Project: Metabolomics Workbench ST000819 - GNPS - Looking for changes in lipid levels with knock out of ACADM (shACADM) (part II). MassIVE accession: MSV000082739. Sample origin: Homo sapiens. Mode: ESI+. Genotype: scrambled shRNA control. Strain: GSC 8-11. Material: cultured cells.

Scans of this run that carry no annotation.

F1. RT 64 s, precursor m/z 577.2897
59.0636; 85
102.0556; 31
133.1025; 16
203.1816; 23
269.2248; 19
361.2733; 693
388.2970; 48
542.2609; 15
542.2959; 35
560.2982; 295
560.3907; 38
577.2889; 999

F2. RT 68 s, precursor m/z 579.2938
119.0826; 28
301.1402; 999
361.2722; 29
363.2913; 162
562.3073; 87
579.3008; 417

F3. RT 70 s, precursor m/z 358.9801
59.0724; 7
59.9904; 7
88.0237; 52
116.0531; 166
132.1348; 10
134.0032; 7
203.0846; 9
211.9651; 56
229.9769; 14
239.9639; 21
256.9613; 24
257.9601; 15
257.9731; 22
276.0934; 20
283.0289; 10
298.8587; 21
298.9379; 16
299.0002; 10
301.1379; 58
342.0973; 282
358.9791; 999

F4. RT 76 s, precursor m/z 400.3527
59.0632; 999
74.0979; 48
85.0244; 61
85.0315; 69
88.1136; 681
102.1311; 45
121.0623; 73
123.0840; 49
159.1211; 56
165.0933; 149
199.0679; 47
199.0741; 70
257.9788; 124
271.1525; 483
299.1595; 96
300.1616; 268
338.9654; 122
339.9673; 81
341.0952; 61
341.1786; 61
342.2306; 102
383.2758; 776

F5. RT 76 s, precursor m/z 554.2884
413.2673; 999
554.2856; 824

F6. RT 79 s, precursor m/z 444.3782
59.0631; 199
88.1104; 36
89.0608; 66
102.1254; 55
103.0888; 28
118.1270; 55
132.1371; 36
133.0871; 94
149.0978; 28
151.0936; 67
185.1143; 63
315.1780; 227
334.3267; 57
347.3133; 360
364.3397; 118
385.1795; 30
409.3242; 31
427.3051; 347
427.3495; 48
427.3708; 48
427.3904; 16
444.3807; 999

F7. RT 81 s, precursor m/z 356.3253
59.0644; 455
88.1138; 364
102.1227; 75
165.0917; 82
179.1436; 71
227.1185; 174
227.1287; 156
253.1388; 85
253.1551; 68
279.1326; 53
293.2064; 55
310.3086; 85
321.2398; 76
321.2762; 153
325.1549; 154
339.1681; 79
339.2006; 79
339.2475; 187
339.2966; 177
339.3395; 137
339.3548; 137
356.3268; 999

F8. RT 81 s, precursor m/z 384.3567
59.0644; 999
88.1131; 325
107.0873; 87
109.1028; 88
135.1122; 130
161.1359; 259
214.1771; 205
227.1265; 84
255.1227; 123
288.9263; 167
296.2929; 169
308.2852; 123
324.2978; 227
325.2865; 126
326.3106; 126
349.3035; 327
366.2914; 348
366.3192; 80
366.3535; 80
367.2442; 201
367.2628; 376
367.3525; 241

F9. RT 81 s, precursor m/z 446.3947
59.0629; 305
59.0841; 18
74.0955; 11
88.1131; 41
158.0117; 12
267.1663; 50
326.1837; 33
364.2737; 94
383.3272; 36
387.2540; 310
411.3205; 50
411.3493; 81
429.2904; 26
429.3214; 173
429.3782; 26
446.3908; 999

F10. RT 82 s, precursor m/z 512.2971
83.0869; 72
85.1031; 44
89.0563; 45
102.0562; 111
133.0850; 312
143.1194; 38
177.1140; 144
210.1820; 69
221.1352; 71
239.1500; 98
267.1657; 130
283.1640; 54
313.2758; 999
327.1944; 828
327.2900; 370
340.2751; 132
340.2937; 59
452.0159; 68
452.1329; 135
477.4283; 139
494.2989; 212
495.3883; 584

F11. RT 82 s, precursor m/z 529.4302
59.0636; 123
102.0558; 20
226.1825; 9
244.1891; 12
313.2715; 247
339.2821; 9
340.2950; 65
357.3222; 8
387.2865; 38
388.2933; 397
467.2721; 12
469.2619; 9
471.3708; 65
471.3920; 15
494.2876; 88
494.3224; 10
511.2872; 31
512.2971; 127
529.4305; 999

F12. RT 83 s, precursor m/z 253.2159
57.0389; 45
59.0618; 23
59.0757; 15
71.0509; 17
95.0870; 97
125.0360; 22
137.1351; 245
150.0285; 24
151.1115; 119
151.1387; 24
151.9049; 74
169.1139; 194
179.1071; 27
180.1058; 80
183.1131; 161
197.1233; 140
223.1190; 178
235.1728; 122
236.1663; 428
236.1842; 92
253.2189; 999

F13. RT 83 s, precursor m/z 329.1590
59.0635; 143
67.0531; 100
88.1141; 209
98.9833; 662
129.0223; 121
171.0823; 238
174.9953; 141
176.9904; 177
187.1109; 999
213.1272; 200
227.1474; 103
251.0024; 241
251.1998; 144
253.0005; 364
266.2154; 149
269.1942; 304
270.1504; 175
294.2179; 261
312.1879; 161
312.2226; 161
312.2621; 107
312.3311; 148

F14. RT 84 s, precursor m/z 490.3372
88.1134; 729
165.0919; 21
207.1018; 52
455.3420; 36
473.3462; 47
473.3986; 120
490.3398; 999

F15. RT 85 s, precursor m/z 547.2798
59.0634; 94
89.0621; 17
119.0864; 14
133.0854; 32
134.0905; 15
166.0927; 15
177.1138; 18
184.0748; 89
185.0731; 41
209.1204; 28
210.1170; 27
247.1989; 17
248.2094; 17
291.2284; 33
292.2357; 55
336.2567; 14
383.1425; 14
403.2289; 16
404.2331; 89
425.1647; 15
530.3776; 387
547.2781; 999

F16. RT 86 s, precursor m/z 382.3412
59.0644; 451
71.0890; 12
88.1164; 66
149.0246; 54
155.1154; 17
170.0502; 18
184.0643; 25
260.9598; 30
282.1368; 16
296.9488; 16
319.3045; 42
336.3247; 17
347.2364; 17
347.2548; 17
365.2308; 27
365.2848; 27
365.2969; 40
382.3409; 999

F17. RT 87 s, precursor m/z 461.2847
59.0644; 413
59.0901; 8
256.9738; 16
347.3204; 86
364.3391; 38
364.3587; 11
378.2076; 17
379.1613; 10
400.9354; 24
401.0796; 12
401.1889; 13
401.2238; 14
403.3578; 58
426.3203; 9
444.2957; 59
444.3286; 35
461.2842; 999

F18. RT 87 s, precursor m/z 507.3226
105.0702; 78
106.0757; 19
119.0478; 22
249.1100; 31
250.1141; 35
365.2594; 14
366.2719; 174
369.1656; 45
370.1726; 51
384.1535; 19
425.2152; 131
425.3400; 18
489.2273; 30
490.2291; 525
507.3269; 999

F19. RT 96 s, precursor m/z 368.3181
81.0736; 45
83.0831; 37
88.1143; 55
95.0877; 37
102.0969; 41
147.1147; 57
149.1298; 46
175.1473; 83
183.1315; 47
193.1614; 130
208.1719; 63
211.1660; 98
212.1701; 75
226.1719; 75
228.1973; 168
273.2648; 39
280.0963; 39
333.2750; 572
350.3057; 658
351.2802; 211
351.2996; 129
368.3137; 999

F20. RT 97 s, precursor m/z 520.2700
104.1092; 23
105.0709; 83
119.0464; 32
119.0864; 100
133.0660; 36
249.1100; 133
315.2738; 25
369.1679; 68
383.1813; 74
397.1724; 59
461.2579; 68
492.2292; 21
503.2429; 999
503.3006; 28
520.2689; 205

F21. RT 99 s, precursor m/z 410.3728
59.0641; 390
86.0954; 8
88.1151; 23
127.0869; 10
132.1369; 115
133.0882; 43
149.0231; 14
150.0328; 11
153.1319; 8
250.1721; 24
309.1648; 8
315.2133; 12
347.2419; 17
351.2220; 17
374.2958; 13
392.3207; 18
393.2325; 18
393.2997; 9
393.3222; 49
410.3719; 999

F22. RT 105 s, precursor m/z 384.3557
59.0637; 245
81.0710; 7
88.1140; 47
95.0864; 9
227.1245; 23
255.1225; 7
297.2310; 7
317.2863; 16
326.2892; 10
334.3105; 30
335.2945; 88
339.3021; 8
343.1936; 13
349.3047; 17
349.3333; 6
352.3204; 152
366.3363; 31
367.2627; 19
367.2900; 10
367.3218; 8
367.3499; 23
384.3532; 999

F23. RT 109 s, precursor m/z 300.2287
88.1140; 50
109.1023; 45
130.9375; 36
135.1181; 42
157.0913; 38
173.1285; 42
186.9979; 48
188.0056; 55
229.1547; 36
247.1725; 63
247.2451; 79
252.2612; 101
265.1836; 78
265.2179; 135
265.2444; 108
282.2809; 658
283.1258; 34
283.1788; 524
283.2257; 80
283.2625; 274
283.2915; 34
300.2314; 999

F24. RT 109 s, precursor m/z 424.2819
89.0593; 34
98.9854; 22
133.0853; 43
155.0104; 289
239.1500; 133
253.2529; 81
279.1680; 23
407.2547; 999
407.3361; 321
424.2826; 370

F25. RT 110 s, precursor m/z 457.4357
59.0632; 28
88.0766; 85
88.1133; 736
132.1363; 53
169.0294; 46
328.2891; 118
336.3239; 101
422.2694; 33
422.2806; 43
440.2961; 20
457.4335; 999

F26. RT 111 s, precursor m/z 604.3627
88.0818; 14
88.1134; 140
119.0837; 16
177.1208; 10
177.1367; 14
263.1638; 44
419.3062; 7
505.2576; 16
515.1339; 16
532.3342; 67
569.3438; 9
604.3650; 999

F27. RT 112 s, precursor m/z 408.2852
59.0586; 6
59.0654; 24
71.0905; 23
89.0633; 13
113.1316; 13
133.0839; 25
149.0213; 138
167.0321; 42
177.1052; 11
195.1151; 17
195.1283; 51
251.0438; 19
278.1487; 55
279.1692; 8
292.1646; 8
391.2798; 95
391.3253; 56
391.3503; 34
408.2860; 999

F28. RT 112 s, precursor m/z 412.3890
59.0635; 425
69.0720; 19
83.0877; 11
109.1013; 11
143.1424; 25
157.1580; 11
175.1465; 14
185.1884; 12
193.1549; 12
214.1804; 27
225.1841; 12
228.1949; 49
242.2097; 46
256.2238; 14
270.2414; 21
319.2976; 24
324.3257; 65
335.2968; 18
336.3214; 32
352.3217; 101
354.3383; 83
412.3878; 999

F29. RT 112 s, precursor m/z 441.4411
60.0850; 26
85.0313; 77
88.0773; 120
88.1130; 999
95.0842; 33
144.0971; 20
309.2964; 44
336.3185; 177
383.3015; 98
383.3175; 66
424.2535; 138

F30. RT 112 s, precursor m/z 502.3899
60.0874; 6
85.0295; 7
100.1168; 6
132.1369; 16
133.1022; 5
133.1433; 13
144.0947; 7
195.0133; 12
195.1161; 7
313.2689; 6
339.2936; 15
359.2939; 6
361.2723; 10
405.3543; 22
441.2291; 31
443.2524; 74
459.2456; 148
484.2944; 7
485.2826; 7
502.3861; 999
